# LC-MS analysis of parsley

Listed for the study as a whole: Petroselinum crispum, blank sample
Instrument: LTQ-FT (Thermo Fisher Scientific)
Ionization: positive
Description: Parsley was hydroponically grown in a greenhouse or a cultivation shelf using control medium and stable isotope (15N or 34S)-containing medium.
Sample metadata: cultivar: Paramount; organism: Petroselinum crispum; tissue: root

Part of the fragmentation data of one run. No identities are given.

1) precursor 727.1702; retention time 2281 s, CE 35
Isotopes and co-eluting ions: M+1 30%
<595.117, 7>
<565.104, 19>
<547.167, 7>
<480.152, 14>
<479.109, 66>
<433.148, 10>
<359.252, 8>
<318.147, 14>
<317.126, 100>
<271.169, 5>

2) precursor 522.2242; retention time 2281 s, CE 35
<504.270, 42>
<503.193, 14>
<343.098, 100>
<342.305, 67>
<325.108, 13>
<274.140, 9>
<273.128, 8>
<223.236, 8>
<181.095, 18>
<163.081, 11>

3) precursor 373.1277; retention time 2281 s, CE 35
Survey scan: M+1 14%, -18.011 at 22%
<363.851, 6>
<355.257, 100>
<354.128, 10>
<343.147, 59>
<327.225, 6>
<325.218, 11>
<313.142, 8>
<309.910, 7>
<218.977, 17>
<210.118, 14>

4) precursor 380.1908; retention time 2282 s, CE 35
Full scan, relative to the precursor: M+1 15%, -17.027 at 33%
<370.886, 21>
<362.344, 71>
<305.239, 38>
<246.162, 21>
<245.131, 46>
<244.240, 65>
<243.166, 41>
<200.825, 100>
<154.998, 60>
<123.124, 20>

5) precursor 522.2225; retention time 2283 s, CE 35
<504.331, 17>
<503.310, 7>
<486.322, 4>
<342.942, 100>
<341.978, 14>
<324.866, 8>
<273.076, 7>
<223.173, 7>
<180.805, 21>
<163.088, 4>

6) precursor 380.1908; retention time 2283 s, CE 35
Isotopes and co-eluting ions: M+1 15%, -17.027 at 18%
<362.937, 21>
<362.282, 70>
<361.309, 46>
<305.262, 20>
<246.188, 28>
<245.080, 100>
<244.063, 79>
<243.063, 64>
<155.078, 51>
<123.050, 16>

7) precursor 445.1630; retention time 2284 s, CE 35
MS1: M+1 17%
<426.249, 5>
<324.086, 100>
<247.136, 4>
<195.010, 5>
<177.092, 5>
<130.035, 9>
<127.992, 8>

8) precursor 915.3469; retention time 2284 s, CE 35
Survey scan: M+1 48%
<897.649, 57>
<853.206, 55>
<843.981, 89>
<835.906, 100>
<812.662, 55>
<810.480, 84>
<783.255, 44>
<767.518, 78>
<753.290, 63>
<695.986, 47>

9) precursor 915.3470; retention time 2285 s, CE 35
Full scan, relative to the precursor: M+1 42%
<903.668, 67>
<897.435, 47>
<896.778, 40>
<894.407, 100>
<801.760, 56>
<786.600, 58>
<735.598, 50>
<577.508, 38>
<575.843, 35>
<449.359, 40>

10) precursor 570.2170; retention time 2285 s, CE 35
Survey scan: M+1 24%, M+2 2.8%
<562.478, 7>
<553.482, 16>
<552.672, 7>
<399.782, 5>
<395.215, 100>
<379.274, 12>
<374.009, 12>
<372.924, 12>
<355.933, 6>
<271.221, 6>

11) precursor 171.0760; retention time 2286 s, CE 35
<156.087, 5>
<154.037, 9>
<153.055, 39>
<143.064, 12>
<129.999, 100>
<128.962, 8>
<125.946, 6>
<109.043, 6>
<89.022, 46>
<71.984, 6>

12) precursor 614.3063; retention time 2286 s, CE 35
<605.421, 13>
<604.254, 13>
<596.342, 100>
<595.629, 12>
<569.447, 15>
<527.403, 12>
<526.184, 17>
<525.483, 24>
<523.693, 15>
<485.163, 17>

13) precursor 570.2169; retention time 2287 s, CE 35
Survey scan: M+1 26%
<553.300, 7>
<552.447, 6>
<441.093, 7>
<409.313, 7>
<395.335, 100>
<379.370, 10>
<374.032, 36>
<372.906, 27>
<356.258, 15>
<355.088, 6>

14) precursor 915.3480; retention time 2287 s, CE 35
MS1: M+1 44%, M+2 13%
<899.368, 35>
<898.623, 31>
<880.773, 48>
<829.818, 35>
<765.606, 62>
<705.269, 63>
<588.882, 40>
<575.453, 91>
<543.266, 100>
<457.422, 62>

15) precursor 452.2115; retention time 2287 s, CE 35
<434.288, 100>
<433.417, 37>
<417.188, 92>
<399.096, 56>
<398.319, 34>
<350.198, 20>
<290.241, 28>
<248.849, 30>
<151.010, 18>
<133.132, 23>

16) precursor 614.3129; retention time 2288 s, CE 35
<598.245, 52>
<596.500, 75>
<594.989, 97>
<570.640, 51>
<569.707, 69>
<525.513, 100>
<485.255, 37>
<452.409, 29>
<358.675, 31>
<341.228, 30>

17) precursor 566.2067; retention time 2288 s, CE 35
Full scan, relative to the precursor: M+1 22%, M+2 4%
<549.320, 28>
<548.504, 31>
<505.402, 16>
<485.317, 12>
<476.390, 11>
<387.202, 17>
<338.921, 14>
<337.173, 10>
<212.125, 54>
<211.122, 100>

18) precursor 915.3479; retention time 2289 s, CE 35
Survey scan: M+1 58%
<898.493, 75>
<884.751, 100>
<872.421, 64>
<827.537, 43>
<809.616, 46>
<695.079, 21>
<642.479, 41>
<610.563, 35>
<496.079, 29>
<318.158, 25>

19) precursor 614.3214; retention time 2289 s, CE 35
<596.497, 100>
<595.661, 97>
<579.164, 28>
<570.542, 39>
<569.685, 51>
<549.907, 25>
<527.425, 32>
<525.285, 60>
<454.885, 27>
<341.229, 43>

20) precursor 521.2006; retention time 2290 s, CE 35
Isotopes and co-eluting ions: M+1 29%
<506.303, 15>
<505.289, 42>
<504.616, 28>
<435.398, 11>
<343.882, 100>
<342.833, 70>
<325.073, 14>
<273.044, 12>
<224.136, 16>
<181.077, 13>

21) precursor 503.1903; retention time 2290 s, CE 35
<496.162, 62>
<487.362, 100>
<486.684, 34>
<459.289, 28>
<400.849, 28>
<376.298, 23>
<373.179, 24>
<343.414, 31>
<342.740, 25>
<341.927, 30>

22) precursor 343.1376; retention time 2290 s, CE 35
<325.247, 100>
<324.184, 25>
<314.381, 6>
<312.275, 5>
<307.107, 10>
<292.127, 10>
<219.148, 6>
<180.844, 9>
<160.936, 5>
<139.185, 12>

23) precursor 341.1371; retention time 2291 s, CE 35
<323.142, 100>
<311.188, 24>
<309.235, 13>
<291.240, 21>
<271.236, 12>
<217.162, 8>
<187.087, 9>
<175.124, 7>
<161.115, 6>
<136.987, 21>

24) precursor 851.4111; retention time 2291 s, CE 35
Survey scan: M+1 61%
<833.358, 11>
<761.430, 32>
<719.394, 84>
<701.304, 11>
<683.338, 10>
<629.441, 41>
<587.364, 100>
<551.241, 12>
<497.347, 16>
<455.357, 40>

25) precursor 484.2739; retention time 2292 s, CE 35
<467.392, 16>
<466.368, 84>
<465.685, 100>
<448.385, 11>
<424.709, 5>
<405.471, 8>
<401.212, 6>
<390.980, 5>
<337.174, 45>
<319.204, 5>

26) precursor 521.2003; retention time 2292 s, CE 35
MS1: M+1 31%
<514.015, 13>
<506.173, 20>
<505.279, 49>
<504.421, 23>
<460.206, 12>
<343.877, 99>
<342.885, 100>
<340.794, 15>
<181.946, 22>
<181.032, 22>

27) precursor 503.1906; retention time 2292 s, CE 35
<496.372, 17>
<488.164, 16>
<487.300, 100>
<486.535, 22>
<440.346, 27>
<430.162, 24>
<373.240, 44>
<343.088, 23>
<341.152, 17>
<330.253, 16>

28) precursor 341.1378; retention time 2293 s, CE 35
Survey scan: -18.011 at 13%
<323.189, 100>
<311.210, 28>
<309.194, 11>
<291.116, 22>
<271.114, 10>
<217.087, 13>
<187.113, 6>
<175.109, 7>
<161.095, 6>
<137.006, 24>

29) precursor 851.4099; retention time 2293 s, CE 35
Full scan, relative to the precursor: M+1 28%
<833.665, 7>
<761.342, 33>
<719.441, 85>
<683.375, 11>
<629.404, 41>
<587.422, 100>
<551.253, 16>
<497.355, 18>
<455.311, 42>
<377.255, 9>

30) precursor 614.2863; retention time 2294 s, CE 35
<598.082, 22>
<596.412, 100>
<595.283, 74>
<577.814, 39>
<570.573, 22>
<569.383, 53>
<554.031, 25>
<547.862, 27>
<546.864, 32>
<341.176, 52>

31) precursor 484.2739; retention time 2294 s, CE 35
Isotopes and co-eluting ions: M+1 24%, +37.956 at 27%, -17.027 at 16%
<475.222, 4>
<467.151, 15>
<466.241, 100>
<465.546, 27>
<448.328, 7>
<439.862, 4>
<422.182, 6>
<396.750, 4>
<391.164, 12>
<337.228, 54>

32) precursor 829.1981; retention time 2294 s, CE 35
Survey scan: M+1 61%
<819.609, 50>
<784.931, 56>
<700.570, 40>
<689.813, 37>
<666.544, 29>
<652.296, 29>
<630.487, 40>
<577.211, 37>
<558.955, 100>
<543.641, 40>

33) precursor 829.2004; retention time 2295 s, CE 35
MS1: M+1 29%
<812.459, 32>
<811.569, 33>
<810.552, 63>
<799.842, 39>
<785.656, 48>
<784.487, 33>
<769.963, 45>
<696.826, 100>
<563.211, 34>
<467.355, 33>

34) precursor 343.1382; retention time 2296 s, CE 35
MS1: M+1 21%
<334.206, 5>
<325.201, 100>
<324.365, 31>
<307.130, 6>
<297.307, 4>
<293.189, 7>
<292.160, 6>
<219.132, 6>
<180.792, 7>
<139.033, 24>

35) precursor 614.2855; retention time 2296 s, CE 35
<604.089, 38>
<596.391, 100>
<595.318, 23>
<582.446, 17>
<578.119, 25>
<569.545, 41>
<547.789, 29>
<484.831, 14>
<437.424, 23>
<303.256, 13>

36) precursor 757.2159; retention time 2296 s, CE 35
<625.188, 100>
<595.295, 9>
<463.066, 80>
<301.177, 93>
<258.092, 4>

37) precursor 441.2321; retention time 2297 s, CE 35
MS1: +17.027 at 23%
<432.864, 25>
<424.372, 100>
<423.309, 98>
<422.443, 26>
<417.999, 18>
<406.070, 22>
<396.944, 26>
<367.883, 21>
<295.270, 56>
<279.244, 20>

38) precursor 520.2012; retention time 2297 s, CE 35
<502.372, 22>
<501.376, 15>
<484.999, 100>
<388.085, 16>
<340.856, 84>
<325.008, 18>
<322.905, 20>
<237.057, 34>
<203.125, 14>
<161.061, 72>

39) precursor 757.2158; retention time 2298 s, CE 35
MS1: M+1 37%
<625.154, 98>
<595.356, 9>
<463.245, 100>
<301.122, 99>
<286.137, 8>
<258.225, 7>

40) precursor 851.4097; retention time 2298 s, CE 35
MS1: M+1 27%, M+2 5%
<761.450, 31>
<720.334, 35>
<719.385, 99>
<630.448, 13>
<629.369, 31>
<588.376, 21>
<587.378, 100>
<497.326, 21>
<455.338, 47>
<377.330, 13>

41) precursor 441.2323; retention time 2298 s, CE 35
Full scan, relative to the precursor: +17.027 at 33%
<432.931, 21>
<432.086, 45>
<424.361, 100>
<423.242, 59>
<422.456, 23>
<406.337, 28>
<399.484, 23>
<352.917, 16>
<308.876, 17>
<295.220, 62>

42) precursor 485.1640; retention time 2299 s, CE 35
<468.073, 10>
<467.230, 100>
<466.294, 67>
<338.250, 11>
<337.222, 16>
<335.136, 13>
<320.727, 19>
<247.191, 10>
<237.121, 45>
<163.072, 27>

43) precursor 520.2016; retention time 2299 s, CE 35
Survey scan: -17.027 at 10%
<502.253, 25>
<485.089, 50>
<358.182, 9>
<341.073, 100>
<340.322, 49>
<325.094, 16>
<322.978, 27>
<237.118, 28>
<203.072, 20>
<160.985, 78>

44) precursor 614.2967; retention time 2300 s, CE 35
<605.150, 32>
<598.621, 33>
<596.343, 63>
<595.579, 38>
<585.753, 34>
<582.347, 34>
<570.281, 38>
<569.353, 100>
<546.981, 41>
<467.259, 34>

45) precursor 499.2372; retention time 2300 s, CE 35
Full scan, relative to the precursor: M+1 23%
<482.223, 27>
<481.426, 100>
<480.583, 58>
<434.867, 22>
<426.364, 67>
<412.202, 27>
<397.310, 16>
<396.314, 91>
<370.185, 17>
<323.079, 13>

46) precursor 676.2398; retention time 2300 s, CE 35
<668.381, 26>
<658.207, 54>
<657.282, 40>
<640.826, 38>
<627.960, 100>
<546.523, 28>
<488.985, 35>
<461.343, 40>
<410.177, 28>
<335.256, 53>

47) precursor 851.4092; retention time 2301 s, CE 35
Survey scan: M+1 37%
<762.396, 13>
<761.385, 36>
<720.502, 38>
<719.400, 100>
<630.379, 10>
<629.293, 40>
<588.419, 26>
<587.347, 87>
<497.333, 22>
<455.276, 39>

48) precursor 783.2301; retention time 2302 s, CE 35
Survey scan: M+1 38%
<770.644, 44>
<765.670, 100>
<764.752, 46>
<705.830, 39>
<680.417, 38>
<621.253, 41>
<620.550, 81>
<468.285, 44>
<459.233, 39>
<295.901, 35>

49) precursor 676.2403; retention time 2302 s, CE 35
<658.537, 27>
<657.831, 100>
<640.379, 49>
<628.146, 35>
<627.490, 55>
<545.387, 18>
<513.216, 26>
<335.062, 54>
<329.802, 28>
<317.015, 20>

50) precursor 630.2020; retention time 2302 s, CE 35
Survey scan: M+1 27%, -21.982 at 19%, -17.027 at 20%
<612.457, 100>
<611.258, 62>
<594.328, 35>
<516.444, 23>
<452.399, 24>
<449.210, 39>
<362.220, 43>
<269.143, 45>
<261.222, 43>
<247.108, 44>

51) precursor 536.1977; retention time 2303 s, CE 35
<519.130, 24>
<518.432, 75>
<517.464, 47>
<356.363, 18>
<342.773, 39>
<338.957, 68>
<321.052, 68>
<288.188, 26>
<247.044, 19>
<163.046, 100>

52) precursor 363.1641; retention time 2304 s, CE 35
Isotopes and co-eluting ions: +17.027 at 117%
<353.409, 6>
<345.101, 100>
<303.257, 22>
<234.201, 23>
<201.018, 7>
<182.955, 9>

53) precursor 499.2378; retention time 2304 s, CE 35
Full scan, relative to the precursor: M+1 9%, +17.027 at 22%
<482.347, 12>
<481.322, 100>
<480.515, 24>
<455.279, 11>
<412.299, 45>
<397.334, 12>
<396.361, 24>
<394.273, 21>
<337.208, 10>
<247.104, 31>

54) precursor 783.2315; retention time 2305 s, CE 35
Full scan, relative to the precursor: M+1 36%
<765.224, 100>
<764.507, 87>
<762.381, 84>
<734.799, 69>
<651.214, 44>
<620.280, 53>
<605.178, 61>
<592.439, 44>
<473.528, 40>
<449.718, 65>

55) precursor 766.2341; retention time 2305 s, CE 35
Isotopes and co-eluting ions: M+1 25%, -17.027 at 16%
<747.762, 37>
<699.822, 11>
<589.372, 16>
<583.846, 16>
<437.822, 22>
<410.927, 56>
<392.955, 100>
<356.800, 15>
<271.013, 15>
<231.027, 18>

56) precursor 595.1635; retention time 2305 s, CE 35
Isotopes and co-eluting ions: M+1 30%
<577.288, 17>
<576.422, 6>
<559.260, 6>
<457.167, 8>
<433.143, 100>
<271.176, 21>

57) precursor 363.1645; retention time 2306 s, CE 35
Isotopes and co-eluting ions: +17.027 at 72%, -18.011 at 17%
<353.934, 4>
<345.186, 100>
<303.332, 15>
<234.216, 25>
<200.854, 7>
<183.119, 7>
<164.867, 4>

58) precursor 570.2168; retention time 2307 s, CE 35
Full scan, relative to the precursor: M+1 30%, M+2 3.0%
<561.107, 14>
<552.296, 18>
<551.429, 15>
<437.910, 8>
<372.945, 100>
<355.105, 32>
<343.148, 6>
<290.747, 6>
<271.195, 12>
<218.966, 12>

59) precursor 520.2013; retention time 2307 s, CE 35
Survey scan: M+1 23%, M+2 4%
<511.910, 16>
<503.320, 63>
<502.433, 20>
<486.333, 31>
<485.343, 14>
<345.221, 79>
<341.921, 100>
<340.875, 68>
<273.157, 56>
<161.118, 33>

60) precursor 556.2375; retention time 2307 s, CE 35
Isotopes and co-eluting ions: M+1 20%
<538.432, 74>
<537.375, 71>
<521.165, 39>
<520.526, 42>
<427.120, 38>
<393.940, 100>
<341.283, 63>
<323.220, 37>
<305.274, 93>
<234.105, 30>
